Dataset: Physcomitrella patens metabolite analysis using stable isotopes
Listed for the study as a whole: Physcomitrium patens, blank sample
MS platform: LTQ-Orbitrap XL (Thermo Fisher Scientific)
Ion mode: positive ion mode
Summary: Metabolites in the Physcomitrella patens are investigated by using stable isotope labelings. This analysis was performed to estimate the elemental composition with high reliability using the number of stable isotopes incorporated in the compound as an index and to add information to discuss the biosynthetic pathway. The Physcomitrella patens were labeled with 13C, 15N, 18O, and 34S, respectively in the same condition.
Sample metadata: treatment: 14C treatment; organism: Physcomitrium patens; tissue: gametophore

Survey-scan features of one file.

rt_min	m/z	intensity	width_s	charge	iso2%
12.10	173.160	1.6e5	21	-	-
12.13	172.659	2.3e5	16	-	-
12.20	229.155	2.8e5	28	-	-
12.20	230.158	1.5e5	28	-	-
12.30	172.157	3.6e5	15	-	-
12.30	266.096	3.4e5	7	-	-
12.30	232.980	1.9e5	9	-	-
12.33	170.081	1.0e6	9	1	-
12.33	276.101	4.1e5	15	-	-
12.33	277.105	1.6e5	17	-	-
12.35	168.052	2.9e5	7	-	-
12.35	187.135	1.7e5	7	-	-
12.41	223.099	6.8e5	11	-	-
12.41	314.145	6.0e5	9	-	-
12.41	358.144	5.0e5	7	1	15
12.41	315.148	3.2e5	9	1	-
12.41	105.055	3.1e5	5	-	-
12.41	175.087	2.8e5	11	-	-
12.41	224.102	2.7e5	11	-	-
12.41	294.118	1.9e5	27	-	-
12.41	328.103	1.6e5	7	-	-
12.41	517.203	1.6e5	9	-	-
12.41	195.088	1.6e5	316	-	-
12.41	518.206	1.6e5	9	-	-
12.41	329.106	1.4e5	7	-	-
12.44	172.659	5.1e5	38	-	-
12.44	488.196	3.5e5	7	-	-
12.44	487.192	2.9e5	7	-	-
12.44	489.199	2.6e5	7	-	-
12.44	237.087	1.9e5	23	-	-
12.44	490.202	1.5e5	7	1	29
12.47	286.141	9.6e5	9	-	-
12.47	536.218	8.6e5	7	1	28
12.47	533.208	7.7e5	7	-	-
12.47	551.238	5.9e5	7	-	-
12.47	552.241	5.5e5	7	-	-
12.47	172.157	5.4e5	31	1	26
12.47	267.108	4.4e5	7	-	-
12.47	106.058	4.0e5	7	-	-
12.47	173.160	3.9e5	38	-	-
12.47	268.111	3.9e5	7	-	-
12.47	287.144	3.9e5	9	-	-
12.47	134.109	3.8e5	7	-	-
12.47	553.244	3.6e5	7	1	-
12.47	550.234	3.4e5	7	-	-
12.47	305.063	1.9e5	7	-	-
12.47	269.114	1.9e5	7	-	-
12.47	312.165	1.5e5	7	-	-
12.47	667.287	1.4e5	7	-	-
12.47	666.283	1.4e5	7	-	-
12.51	399.206	8.3e5	9	-	-
12.51	400.209	6.6e5	9	-	-
12.51	398.202	6.5e5	9	-	-
12.51	401.212	3.5e5	9	-	-
12.51	135.112	2.2e5	6	-	-
12.51	402.216	1.6e5	9	-	-
12.57	429.216	3.1e5	8	-	-
12.57	428.213	2.9e5	8	-	-
12.57	173.662	2.9e5	40	-	-
12.57	430.220	2.2e5	7	-	-
12.57	517.232	1.6e5	8	-	-
12.57	518.236	1.4e5	8	-	-
12.59	367.117	5.1e5	23	-	-
12.59	368.120	3.8e5	23	-	-
12.59	136.115	2.6e5	8	-	-
12.59	182.081	2.4e5	5	-	-
12.59	369.124	1.6e5	23	1	10
12.59	443.232	1.4e5	10	-	-
12.62	132.104	3.5e5	8	-	-
12.62	343.307	2.3e5	25	-	-
12.62	345.313	1.6e5	25	-	-
12.62	306.148	1.5e5	8	-	-
12.65	344.310	2.4e5	25	-	-
12.67	242.158	2.3e5	34	-	-
12.67	387.158	1.6e5	16	-	-
12.70	275.180	8.9e5	8	-	-
12.70	385.152	7.8e5	18	-	-
12.70	185.091	7.1e5	6	-	-
12.70	165.055	5.4e5	6	-	-
12.70	276.183	5.3e5	8	-	-
12.70	241.155	3.7e5	34	-	-
12.70	386.155	3.7e5	16	-	-
12.70	277.186	2.5e5	6	-	-
12.70	449.185	1.7e5	8	-	-
12.72	166.058	2.8e5	8	-	-
12.72	186.095	2.7e5	6	-	-
12.72	136.076	2.0e5	8	-	-
12.75	309.112	1.5e5	6	-	-
12.80	149.081	1.9e5	10	-	-
12.80	311.134	1.5e5	8	-	-
12.83	382.134	9.0e5	7	-	-
12.83	383.138	8.4e5	7	-	-
12.83	384.142	3.8e5	9	1	-
12.86	575.168	4.3e5	9	-	-
12.86	196.141	3.9e5	7	-	-
12.86	268.104	3.7e5	7	-	-
12.86	576.171	3.2e5	9	-	-
12.86	356.137	3.1e5	9	-	-
12.86	269.107	2.4e5	7	-	-
12.86	196.642	2.4e5	7	-	-
12.86	357.141	2.1e5	9	1	-
12.86	477.191	2.1e5	9	-	-
12.86	577.175	2.1e5	9	1	28
12.86	476.188	1.7e5	9	-	-
12.86	478.194	1.6e5	9	-	-
12.86	245.150	1.6e5	9	-	-
12.86	197.144	1.5e5	7	-	-
12.90	574.165	3.5e5	9	-	-
12.90	313.087	2.1e5	7	-	-
12.90	448.127	1.6e5	7	-	-
12.90	313.589	1.6e5	7	2	-
12.90	312.586	1.5e5	7	-	-
12.93	370.153	3.7e5	7	-	-
12.93	261.145	2.6e5	9	-	-
12.93	371.156	2.5e5	7	-	-
12.93	262.148	1.6e5	11	-	-
12.96	294.118	4.0e5	9	-	-
12.96	295.122	2.1e5	9	-	-
12.98	138.091	5.0e5	5	-	-
13.01	121.065	4.5e5	5	-	-
13.01	136.115	1.9e5	8	-	-
13.03	274.176	7.2e5	8	-	-
13.03	139.095	5.3e5	8	-	-
13.03	275.180	4.5e5	8	-	-
13.03	443.232	3.3e5	6	-	-
13.03	122.068	2.8e5	9	-	-
13.03	398.202	2.5e5	11	-	-
13.03	276.183	2.5e5	8	-	-
13.03	444.235	2.4e5	8	-	-
13.03	442.228	2.1e5	6	-	-
13.03	140.098	1.9e5	8	-	-
13.03	173.147	1.8e5	8	-	-
13.06	237.087	9.7e5	11	-	-
13.06	290.199	6.0e5	19	-	-
13.06	399.206	2.9e5	9	-	-
13.06	291.202	2.9e5	19	-	-
13.06	188.092	2.5e5	8	-	-
13.06	400.209	2.1e5	8	-	-
13.06	418.080	1.8e5	6	-	-
13.06	419.084	1.7e5	8	-	-
13.06	445.239	1.6e5	8	1	-
13.06	463.200	1.5e5	11	-	-
13.06	462.197	1.5e5	9	-	-
13.08	238.090	3.8e5	11	-	-
13.08	510.194	2.4e5	8	-	-
13.08	511.197	2.2e5	8	-	-
13.08	512.200	1.6e5	8	1	26
13.08	239.094	1.6e5	11	-	-
13.11	344.098	2.8e5	6	-	-
13.11	345.101	2.5e5	6	-	-
13.11	255.601	1.6e5	11	1	-
13.14	284.134	3.2e5	14	-	-
13.14	428.122	2.9e5	6	-	-
13.14	429.126	2.8e5	6	-	-
13.14	285.137	1.8e5	14	-	-
13.14	430.129	1.8e5	6	1	-
13.14	284.099	1.5e5	6	-	-
13.16	188.640	8.3e5	6	1	4
13.16	349.132	2.4e5	20	-	-
13.16	481.186	2.0e5	6	-	-
13.16	480.183	1.7e5	6	-	-
13.16	458.133	1.7e5	8	-	-
13.16	459.136	1.6e5	8	-	-
13.19	373.263	7.1e5	9	-	-
13.19	374.267	5.5e5	9	-	-
13.19	189.142	5.0e5	8	2	-
13.19	375.270	4.1e5	8	-	-
13.19	348.129	3.3e5	22	-	-
13.19	177.647	3.2e5	6	-	-
13.19	149.081	2.3e5	9	-	-
13.19	386.138	2.2e5	6	-	-
13.19	403.164	2.1e5	6	-	-
13.19	178.149	2.1e5	8	-	-
13.19	376.273	2.0e5	8	-	-
13.19	328.160	1.7e5	9	-	-
13.19	385.134	1.6e5	6	-	-
13.19	155.136	1.6e5	9	-	-
13.19	402.161	1.6e5	6	-	-
13.19	181.073	1.4e5	13	-	-
13.22	188.640	9.3e5	8	1	4
13.22	368.120	8.0e5	8	-	-
13.22	369.124	3.5e5	8	1	-
13.22	352.125	2.7e5	23	-	-
13.22	353.129	1.8e5	14	-	-
13.24	368.137	2.4e5	8	-	-
13.24	232.027	2.3e5	11	-	-
13.24	369.141	1.7e5	8	-	-
13.27	212.125	7.2e5	8	-	-
13.27	212.627	3.9e5	8	-	-
13.27	258.145	3.2e5	8	-	-
13.27	213.128	2.5e5	6	1	-
13.27	259.148	2.3e5	6	-	-
13.27	171.131	1.7e5	8	-	-
13.27	171.633	1.4e5	8	-	-
13.29	156.144	7.0e5	6	-	-
13.29	156.646	5.2e5	6	-	-
13.29	157.147	4.0e5	6	-	-
13.29	311.281	3.8e5	6	-	-
13.29	312.284	2.9e5	8	-	-
13.29	157.649	2.1e5	6	1	-
13.29	313.287	2.1e5	6	-	-
13.29	204.085	1.4e5	11	-	-
13.32	189.646	8.3e5	6	-	-
13.32	222.095	5.1e5	14	-	-
13.32	203.082	3.5e5	15	-	-
13.32	558.125	2.5e5	9	-	-
13.32	354.141	2.2e5	6	-	-
13.32	559.129	2.2e5	9	1	28
13.32	223.099	2.0e5	14	-	-
13.32	353.138	1.8e5	6	-	-
13.32	557.122	1.6e5	9	-	-
13.35	149.136	5.5e5	8	-	-
13.35	188.092	4.1e5	11	-	-
13.35	149.638	3.8e5	6	-	-
13.35	189.095	2.4e5	11	-	-
13.35	150.139	2.3e5	6	-	-
13.35	297.265	1.7e5	8	-	-
13.40	190.148	9.7e5	8	-	-
13.40	163.653	3.3e5	6	-	-
13.40	191.151	2.3e5	8	-	-
13.40	279.108	2.3e5	16	-	-
13.40	280.111	2.0e5	16	-	-
13.42	163.152	5.9e5	6	-	-
13.45	284.134	7.0e5	9	-	-
13.45	285.137	3.6e5	9	-	-
13.45	267.107	2.7e5	9	-	-
13.49	376.279	9.9e5	19	-	-
13.49	377.282	6.4e5	17	-	-
13.49	378.286	3.6e5	17	-	-
13.49	122.027	2.4e5	10	-	-
13.52	163.152	8.2e5	10	-	-
13.52	431.138	6.9e5	12	-	-
13.52	430.135	6.6e5	12	-	-
13.52	237.087	6.0e5	9	-	-
13.52	325.296	4.8e5	17	-	-
13.52	432.141	4.8e5	12	-	-
13.52	326.300	3.6e5	17	-	-
13.52	433.145	2.7e5	13	-	-
13.52	191.151	2.6e5	13	1	7
13.52	238.090	2.3e5	9	-	-
13.52	379.289	1.9e5	19	-	-
13.54	163.653	6.3e5	9	-	-
13.54	164.155	4.3e5	17	-	-
13.54	173.160	3.7e5	6	-	-
13.54	173.662	2.1e5	6	-	-
13.59	362.156	2.1e5	7	-	-
13.59	363.159	1.9e5	7	-	-
13.61	307.104	7.8e5	7	-	-
13.61	344.310	4.5e5	7	-	-
13.61	343.307	4.3e5	7	-	-
13.61	314.145	4.1e5	12	-	-
13.61	174.665	3.9e5	7	2	-
13.61	345.314	3.5e5	7	-	-
13.61	308.107	3.0e5	6	1	12
13.61	315.148	2.2e5	13	-	-
13.61	473.152	2.0e5	24	-	-
13.61	346.317	2.0e5	7	-	-
13.61	232.027	1.6e5	10	-	-
13.64	223.099	7.4e5	10	-	-
13.64	291.202	5.6e5	7	-	-
13.64	204.085	4.5e5	9	-	-
13.64	188.092	4.1e5	10	-	-
13.64	224.102	3.1e5	10	-	-
13.64	181.073	2.7e5	7	-	-
13.64	189.095	2.4e5	10	-	-
13.64	292.205	2.0e5	7	-	-
13.64	181.575	1.8e5	7	-	-
13.64	205.088	1.8e5	10	-	-
13.64	361.139	1.7e5	7	-	-
13.64	518.206	1.6e5	9	-	-
13.64	225.105	1.5e5	7	-	-
13.64	517.203	1.5e5	9	-	-
13.66	187.135	2.7e5	12	-	-
13.66	420.096	2.5e5	7	-	-
13.66	187.637	1.8e5	12	-	-
13.66	421.099	1.7e5	9	-	-
13.69	352.125	4.5e5	9	-	-
13.69	353.129	2.6e5	9	-	-
13.69	551.187	2.0e5	8	-	-
13.69	552.191	2.0e5	8	-	-
13.69	472.148	1.8e5	27	-	-
13.69	553.194	1.7e5	8	1	-
13.71	351.122	4.0e5	9	-	-
13.71	169.050	1.7e5	8	-	-
13.74	348.129	8.4e5	8	-	-
13.74	349.132	5.6e5	8	-	-
13.74	350.135	4.8e5	13	-	-
13.76	279.107	6.5e5	8	-	-
13.76	280.111	5.3e5	8	-	-
13.76	261.097	3.7e5	8	-	-
13.76	262.100	3.2e5	8	-	-
13.76	351.138	3.2e5	16	-	-
13.76	281.114	2.8e5	8	-	-
13.76	117.055	2.1e5	8	-	-
13.76	297.138	2.0e5	10	-	-
13.76	263.104	1.9e5	8	-	-
13.76	352.142	1.6e5	16	-	-
13.76	296.134	1.6e5	8	-	-
13.79	323.117	2.5e5	7	1	-
13.79	433.193	2.4e5	7	-	-
13.79	434.196	1.9e5	7	-	-
13.79	435.200	1.4e5	7	-	-
13.82	431.138	6.8e5	8	-	-
13.82	430.135	6.4e5	8	-	-
13.82	179.165	6.2e5	8	-	-
13.82	432.141	4.8e5	8	-	-
13.82	179.666	4.7e5	7	-	-
13.82	180.168	3.5e5	8	-	-
13.82	433.145	2.8e5	8	-	-
13.82	172.632	1.6e5	7	-	-
13.82	434.148	1.5e5	8	-	-
13.85	314.145	6.7e5	8	-	-
13.85	315.148	4.2e5	8	-	-
13.85	181.673	1.5e5	7	-	-
13.88	122.027	2.4e5	8	-	-
13.88	599.184	2.1e5	6	1	-
13.88	598.180	2.1e5	6	-	-
13.88	316.151	2.0e5	8	-	-
13.88	297.118	1.5e5	8	-	-
13.91	164.657	4.8e5	6	-	-
13.91	582.185	3.4e5	7	-	-
13.91	583.189	3.3e5	7	1	-
13.91	360.332	2.8e5	13	-	-
13.91	165.158	2.6e5	5	-	-
13.93	357.322	6.6e5	15	-	-
13.93	359.329	4.1e5	17	-	-
13.93	173.165	1.6e5	9	-	-
13.93	474.155	1.5e5	7	-	-
13.95	358.326	6.0e5	15	-	-
13.95	320.226	2.6e5	9	2	-
13.95	361.336	1.6e5	16	1	17
13.98	650.279	8.8e5	9	-	-
13.98	649.276	8.3e5	9	-	-
13.98	651.283	7.4e5	9	1	45
13.98	648.272	7.2e5	9	-	-
13.98	181.673	6.8e5	10	2	-
13.98	319.724	2.4e5	10	-	-
13.98	319.223	1.9e5	9	-	-
13.98	485.180	1.8e5	7	-	-
13.98	186.076	1.6e5	10	-	-
13.98	772.299	1.6e5	10	1	69
13.98	246.134	1.5e5	7	-	-
14.00	119.070	4.3e5	18	-	-
14.00	578.266	3.3e5	9	-	-
14.00	562.243	3.0e5	9	-	-
14.00	561.239	2.9e5	9	-	-
14.00	563.246	2.3e5	7	1	21
14.00	253.082	2.1e5	9	-	-
14.03	606.416	8.0e5	20	-	-
14.03	304.213	7.0e5	18	-	-
14.03	605.412	6.9e5	22	-	-
14.03	304.715	4.7e5	18	-	-
14.03	610.429	1.8e5	22	-	-
14.05	330.313	8.6e5	12	1	11
14.05	322.115	4.6e5	15	1	15
14.05	235.181	4.3e5	17	-	-
14.05	252.207	3.8e5	14	-	-
14.05	166.663	3.2e5	12	2	-
14.05	266.223	1.9e5	17	-	-
14.05	210.160	1.5e5	15	-	-
14.08	321.112	5.6e5	13	-	-
14.08	253.210	2.6e5	14	-	-
14.08	263.096	2.5e5	12	-	-
14.08	254.214	1.6e5	12	-	-
14.10	163.155	2.7e5	17	2	-
14.10	164.654	2.5e5	8	-	-
14.10	163.145	1.6e5	8	-	-
14.10	165.156	1.6e5	12	-	-
14.13	495.202	7.5e5	8	-	-
14.13	496.205	4.2e5	8	-	-
14.13	188.640	2.3e5	9	-	-
14.13	497.208	2.3e5	8	-	-
14.13	498.212	1.5e5	6	1	-
14.15	378.286	7.4e5	8	-	-
14.15	379.289	4.5e5	6	-	-
14.15	235.155	2.6e5	6	-	-
14.15	380.292	2.0e5	8	-	-
14.18	607.419	7.4e5	20	-	-
14.18	608.422	5.5e5	20	1	-
14.18	468.759	3.8e5	8	2	-
14.18	305.216	2.9e5	18	2	-
14.18	656.395	2.9e5	8	-	-
14.18	655.392	2.5e5	6	-	-
14.18	188.145	2.4e5	8	-	-
14.18	657.399	2.2e5	6	1	49
14.18	188.138	2.1e5	6	-	-
14.18	468.258	1.8e5	8	-	-
14.18	188.146	1.6e5	8	-	-
14.20	561.240	1.0e6	8	-	-
14.20	563.246	8.2e5	8	1	23
14.20	303.711	7.9e5	18	-	-
14.20	303.210	6.0e5	18	-	-
14.20	399.187	3.2e5	8	-	-
14.20	235.101	3.1e5	8	1	-
14.20	400.190	2.0e5	8	1	-
14.23	579.270	1.0e6	8	-	-
14.23	578.266	1.0e6	8	-	-
14.23	119.070	9.2e5	10	1	-
14.23	649.276	8.5e5	8	-	-
14.23	300.157	8.4e5	10	-	-
